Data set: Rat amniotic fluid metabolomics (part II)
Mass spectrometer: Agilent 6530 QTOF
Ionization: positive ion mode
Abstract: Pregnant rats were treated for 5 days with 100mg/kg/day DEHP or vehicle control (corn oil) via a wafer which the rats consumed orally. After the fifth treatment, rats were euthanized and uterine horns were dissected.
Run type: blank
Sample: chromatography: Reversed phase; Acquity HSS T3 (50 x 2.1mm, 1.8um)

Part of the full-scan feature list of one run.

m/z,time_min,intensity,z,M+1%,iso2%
147.074,0.96,6.6e3,-,-,-
56.050,0.96,6.3e3,-,-,-
184.080,0.96,6.0e3,-,-,-
102.054,0.96,5.4e3,-,-,-
286.100,0.97,8.8e3,-,-,-
199.079,0.97,3.8e3,-,-,-
219.018,0.97,1.2e4,-,-,-
166.059,0.97,9.2e3,-,-,-
191.018,0.98,1.8e4,-,-,-
543.039,0.98,1.2e4,1,27,-
297.015,0.98,1.1e4,-,-,-
188.010,0.98,1.0e4,2,16,-
185.032,0.98,5.3e3,-,-,-
375.013,0.99,1.2e4,1,13,-
149.012,0.99,7.2e3,-,-,-
282.119,0.99,6.5e3,-,-,-
280.138,0.99,5.7e3,1,15,-
359.046,0.99,4.4e3,1,23,-
361.062,0.99,4.2e3,-,-,-
567.038,1.00,8.8e3,1,24,-
193.096,1.00,8.1e3,-,-,-
399.011,1.00,7.7e3,1,18,-
252.986,1.00,7.5e3,-,-,-
591.037,1.00,4.4e3,-,-,-
405.027,1.00,3.8e3,-,-,-
230.990,1.01,1.1e4,-,-,-
147.039,1.01,4.6e3,-,-,-
136.508,1.01,3.8e3,-,-,-
236.999,1.02,4.6e3,-,-,-
132.073,1.02,3.7e3,-,-,-
318.119,1.02,2.4e4,1,18,-
135.004,1.02,6.3e3,-,-,-
116.104,1.02,5.1e3,-,-,-
249.054,1.03,1.3e4,-,-,-
175.108,1.03,5.6e3,-,-,-
262.128,1.03,4.2e3,-,-,-
295.076,1.07,2.1e4,-,-,-
160.047,1.07,4.0e3,-,-,-
296.071,1.07,3.8e3,-,-,-
247.013,1.08,4.5e3,-,-,-
